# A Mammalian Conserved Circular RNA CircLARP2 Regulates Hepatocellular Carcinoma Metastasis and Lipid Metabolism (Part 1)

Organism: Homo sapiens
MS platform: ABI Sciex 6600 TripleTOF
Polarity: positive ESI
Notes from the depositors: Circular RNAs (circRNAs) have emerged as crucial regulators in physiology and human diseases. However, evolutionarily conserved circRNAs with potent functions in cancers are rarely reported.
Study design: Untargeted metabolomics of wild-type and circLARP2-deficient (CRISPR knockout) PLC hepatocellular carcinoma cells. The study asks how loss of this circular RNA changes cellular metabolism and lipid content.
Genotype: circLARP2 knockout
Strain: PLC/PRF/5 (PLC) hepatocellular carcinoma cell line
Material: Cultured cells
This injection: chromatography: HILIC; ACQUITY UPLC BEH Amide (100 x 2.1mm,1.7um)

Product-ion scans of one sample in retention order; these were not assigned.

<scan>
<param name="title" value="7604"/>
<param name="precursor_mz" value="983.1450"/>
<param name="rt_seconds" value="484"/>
<mzs>136.0577 428.0315 574.8191 627.3138 636.0692 636.0833 654.0995 654.1140 654.1535 812.3574 848.0423 848.1282 885.1630 912.4320 962.4000 962.4435 965.1047 983.1390</mzs>
<intensities>10 10 10 10 20 10 100 63 20 10 20 10 10 10 10 10 10 84</intensities>
</scan>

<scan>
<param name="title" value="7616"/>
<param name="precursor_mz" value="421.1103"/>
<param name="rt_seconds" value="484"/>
<mzs>96.0387 97.0259 112.0473 192.0793 193.0583 209.1039 234.0870 251.1171 260.0988 288.0909 306.1070 306.1144 324.1127 356.0587 386.0665 404.0750 404.1005 421.1060</mzs>
<intensities>4 9 11 69 23 45 18 7 100 94 9 9 7 15 11 32 38 50</intensities>
</scan>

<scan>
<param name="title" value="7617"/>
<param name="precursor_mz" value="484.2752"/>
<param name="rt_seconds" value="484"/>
<mzs>58.0689 84.0807 128.1066 130.0543 131.0482 177.0356 179.0493 208.9982 211.0265 231.0398 235.0168 314.9645 351.2440 355.0810 369.2592 409.0675 409.0960 484.2753</mzs>
<intensities>1 4 1 2 1 3 1 1 2 5 4 1 9 6 3 1 1 100</intensities>
</scan>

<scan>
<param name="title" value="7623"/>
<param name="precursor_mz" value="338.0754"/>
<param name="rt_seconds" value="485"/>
<mzs>60.0842 69.0721 70.0671 71.0753 86.0976 98.9804 104.1088 120.0080 124.9972 155.0088 166.0566 181.0197 184.0707 240.0891 240.1021 240.9063 258.0948 258.1128</mzs>
<intensities>5 3 3 3 15 5 100 3 5 5 3 3 20 7 3 7 5 7</intensities>
</scan>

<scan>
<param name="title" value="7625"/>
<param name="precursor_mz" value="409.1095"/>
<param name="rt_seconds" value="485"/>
<mzs>84.0562 97.0231 126.0599 134.0720 136.0840 146.0702 151.0921 180.0793 181.0575 181.0669 195.0961 196.0689 197.0757 197.1092 231.0398 239.0929 239.1211 288.0552</mzs>
<intensities>18 9 9 9 27 9 18 9 27 9 9 9 9 100 18 9 9 18</intensities>
</scan>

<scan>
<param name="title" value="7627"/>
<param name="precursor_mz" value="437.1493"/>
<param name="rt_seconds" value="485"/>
<mzs>97.0328 112.0459 124.0782 130.0847 136.0578 136.0791 138.0517 152.0540 159.0553 177.0225 177.0337 184.0954 209.0104 213.1281 225.1358 259.1162 293.0974 335.0746</mzs>
<intensities>33 67 33 33 100 33 33 67 67 100 100 67 67 67 100 67 100 100</intensities>
</scan>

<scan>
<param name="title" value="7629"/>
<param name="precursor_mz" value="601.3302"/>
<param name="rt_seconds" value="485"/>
<mzs>70.0624 126.0504 175.1113 195.1060 213.1158 310.1721 310.1895 407.2081 407.2336 484.2629 484.2939 504.2845 504.3034 601.3332</mzs>
<intensities>7 7 7 7 20 20 7 86 100 13 20 13 20 56</intensities>
</scan>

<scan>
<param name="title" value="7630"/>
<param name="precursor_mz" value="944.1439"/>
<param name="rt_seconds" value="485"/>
<mzs>101.0687 330.0646 335.0720 437.1359 437.1653 517.1041 517.1296 517.1552 535.1243 535.1470 601.3160 926.1304 926.1432 926.1603 938.7027 941.2058 944.1526</mzs>
<intensities>4 8 8 8 16 12 16 8 8 8 4 8 8 8 4 12 100</intensities>
</scan>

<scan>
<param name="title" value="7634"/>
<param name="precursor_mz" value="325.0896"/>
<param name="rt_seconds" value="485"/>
<mzs>72.0811 97.0273 112.0385 113.0522 113.0582 170.0626</mzs>
<intensities>100 80 20 40 80 80</intensities>
</scan>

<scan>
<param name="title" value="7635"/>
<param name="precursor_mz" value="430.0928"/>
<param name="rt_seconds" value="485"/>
<mzs>60.0418 70.0637 97.0232 112.0534 122.0301 129.1011 130.0368 130.0464 131.0547 136.0629 137.0646 145.0582 178.0356 179.0213 232.0407 300.0404 301.0514 350.0812</mzs>
<intensities>33 33 33 33 33 33 33 67 33 100 67 33 67 33 33 33 33 67</intensities>
</scan>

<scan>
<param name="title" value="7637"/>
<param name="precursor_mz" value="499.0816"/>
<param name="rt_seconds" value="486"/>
<mzs>148.0419 177.0320 192.0192 192.0386 211.0185 223.0262 231.0272 231.0378 231.0656 267.0365 288.0888 308.0773 324.0725 370.0538 370.0782 400.8335 481.2870 490.2531</mzs>
<intensities>33 33 33 67 33 67 33 33 33 33 33 33 33 33 100 33 33 33</intensities>
</scan>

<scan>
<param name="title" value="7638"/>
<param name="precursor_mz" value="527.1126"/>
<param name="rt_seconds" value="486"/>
<mzs>70.0696 173.0165 205.0095 222.0367 298.0575 398.0616 398.0756 428.9922 430.0261 509.9937</mzs>
<intensities>50 50 50 100 50 50 50 50 50 50</intensities>
</scan>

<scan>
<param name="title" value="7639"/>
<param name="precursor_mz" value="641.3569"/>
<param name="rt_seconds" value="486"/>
<mzs>70.0649 86.0976 363.1874 453.2233 524.2872 641.3583</mzs>
<intensities>100 50 50 50 50 100</intensities>
</scan>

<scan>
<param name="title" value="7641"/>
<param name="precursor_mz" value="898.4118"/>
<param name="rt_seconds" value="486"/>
<mzs>70.0660 169.0891 174.0568 204.0790 730.3859 833.3029 854.3492 892.3785</mzs>
<intensities>100 100 100 100 100 100 100 100</intensities>
</scan>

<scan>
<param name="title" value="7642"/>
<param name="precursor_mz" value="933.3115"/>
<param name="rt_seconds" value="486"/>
<mzs>104.0473 147.1081 175.1115 204.0850 388.1570 397.1985 427.0879 528.9534 530.0043 699.3351 860.4431 915.3647 933.3082</mzs>
<intensities>4 4 4 4 4 4 4 4 4 4 4 4 100</intensities>
</scan>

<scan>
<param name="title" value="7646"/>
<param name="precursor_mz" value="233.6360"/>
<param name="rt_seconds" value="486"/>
<mzs>58.0646 72.0799 84.0820 112.0207 113.0194 123.0536 155.0719 161.0786 162.0843 188.0731</mzs>
<intensities>50 50 50 50 50 100 50 50 100 50</intensities>
</scan>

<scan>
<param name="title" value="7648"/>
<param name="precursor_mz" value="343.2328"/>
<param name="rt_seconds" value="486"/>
<mzs>58.0614 70.0625 72.0728 74.0582 84.0434 84.0782 86.0937 97.0218 100.0697 123.0521 128.0637 128.0733 130.0865 262.8736 262.9077 263.1334 263.1607 343.2291</mzs>
<intensities>100 67 33 67 33 33 33 33 33 33 33 67 67 67 67 67 67 100</intensities>
</scan>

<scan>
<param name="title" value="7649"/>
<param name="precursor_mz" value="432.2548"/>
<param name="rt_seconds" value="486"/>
<mzs>89.0590 129.1011 133.0830 175.1152 184.0651 220.0812 415.2299 432.2494</mzs>
<intensities>26 13 13 13 13 13 26 100</intensities>
</scan>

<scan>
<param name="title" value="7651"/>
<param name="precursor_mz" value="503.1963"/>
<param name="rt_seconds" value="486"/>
<mzs>70.0625 97.0273 98.0307 102.0573 113.0597 129.1011 136.0580 152.0542 181.0803 181.0955 199.1051 209.0797 209.0939 227.0652 228.0678 241.0767 258.9151 259.0916</mzs>
<intensities>13 100 54 27 13 13 13 27 13 13 13 13 13 13 27 27 27 40</intensities>
</scan>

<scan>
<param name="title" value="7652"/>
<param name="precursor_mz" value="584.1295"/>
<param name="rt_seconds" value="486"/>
<mzs>70.0578 97.0273 204.0368 211.0246 227.0652 235.0213 274.9686 277.0206 305.0069 305.0339 334.0468 352.0453 371.2144 380.0383 380.0739 404.9883 509.0960 584.1326</mzs>
<intensities>33 33 33 33 33 67 33 33 33 100 33 33 33 33 33 33 67 100</intensities>
</scan>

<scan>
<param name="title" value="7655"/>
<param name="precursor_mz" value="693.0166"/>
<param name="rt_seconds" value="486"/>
<mzs>70.0637 86.0950 97.0259 136.0596 191.0410 289.0102 307.0275 307.0497 355.0681 387.0034 484.1243 595.0786 693.0246</mzs>
<intensities>33 33 33 33 33 33 100 33 33 33 33 33 100</intensities>
</scan>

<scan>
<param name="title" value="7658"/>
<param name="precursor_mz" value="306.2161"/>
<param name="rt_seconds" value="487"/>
<mzs>46.0624 58.0647 84.0795 98.0600 116.1072 128.1004 129.0740 131.0484 159.0697 164.1069 261.1427 288.0962 306.2157</mzs>
<intensities>50 50 50 50 50 50 50 50 50 50 50 50 100</intensities>
</scan>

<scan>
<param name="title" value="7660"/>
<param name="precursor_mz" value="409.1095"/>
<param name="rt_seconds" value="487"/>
<mzs>84.0550 97.0260 119.0587 126.0648 130.0449 134.0705 136.0793 136.0908 138.0535 151.0993 180.0740 181.0653 197.1016 229.1069 239.1106 275.1039 296.0668 296.0862</mzs>
<intensities>16 9 3 3 3 9 9 14 3 22 9 6 100 6 6 6 11 6</intensities>
</scan>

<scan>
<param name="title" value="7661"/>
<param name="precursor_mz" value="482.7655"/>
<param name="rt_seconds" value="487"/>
<mzs>70.0590 81.0294 97.0219 116.0679 126.0506 129.1011 133.0880 138.0552 195.0984 199.1091 227.0928 253.0809 284.1575 330.0268 386.1968 455.2721</mzs>
<intensities>50 50 50 100 50 50 50 50 50 100 50 50 50 50 50 50</intensities>
</scan>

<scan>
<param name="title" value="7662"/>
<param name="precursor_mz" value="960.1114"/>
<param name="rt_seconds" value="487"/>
<mzs>70.0649 136.0531 148.1104 245.1015 330.0370 330.0524 556.1249 613.0620 631.0551 631.0869 636.0848 636.1061 636.1238 709.0831 789.0389 942.1128 942.1473 960.1149</mzs>
<intensities>5 5 5 5 9 14 5 14 5 5 5 5 5 5 5 14 14 100</intensities>
</scan>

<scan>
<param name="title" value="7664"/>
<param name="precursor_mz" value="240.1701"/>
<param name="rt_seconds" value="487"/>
<mzs>58.0647 84.0834 128.1099</mzs>
<intensities>100 33 33</intensities>
</scan>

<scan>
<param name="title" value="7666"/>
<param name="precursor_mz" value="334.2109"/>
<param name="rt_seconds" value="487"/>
<mzs>84.0408 86.0038 130.0465 136.0498 146.0789 188.0732 306.2181 306.2329</mzs>
<intensities>25 25 25 25 75 25 100 50</intensities>
</scan>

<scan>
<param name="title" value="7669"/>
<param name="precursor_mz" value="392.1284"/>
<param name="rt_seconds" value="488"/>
<mzs>84.0421 88.0369 102.0517 130.0481 134.0478 167.0888 181.0634 182.0499 199.0715 199.0834 200.0521 213.0874 217.0813 227.0674 227.0843 241.0768 245.0751 259.0917</mzs>
<intensities>67 13 100 58 90 19 19 13 26 19 13 19 19 32 13 19 63 19</intensities>
</scan>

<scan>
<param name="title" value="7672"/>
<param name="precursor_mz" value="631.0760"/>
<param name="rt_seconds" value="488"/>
<mzs>70.0614 72.0812 84.0808 86.0938 97.0288 101.1056 112.0445 129.0979 130.0898 147.1082 169.0983 204.0871 227.0547 227.0865 307.9937 426.9836 427.9744 428.0121</mzs>
<intensities>2 2 22 2 2 2 2 4 22 100 2 2 2 2 2 4 2 2</intensities>
</scan>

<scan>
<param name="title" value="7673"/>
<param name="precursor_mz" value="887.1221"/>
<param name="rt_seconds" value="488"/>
<mzs>72.0788 86.0977 116.0679 222.0955 278.0649 278.0836 330.0549 341.0745 341.1004 380.1180 384.1533 428.0325 428.0558 460.0670 460.1002 478.1018 546.2147 887.1144</mzs>
<intensities>3 10 3 3 10 3 7 3 7 23 7 13 7 7 16 7 7 100</intensities>
</scan>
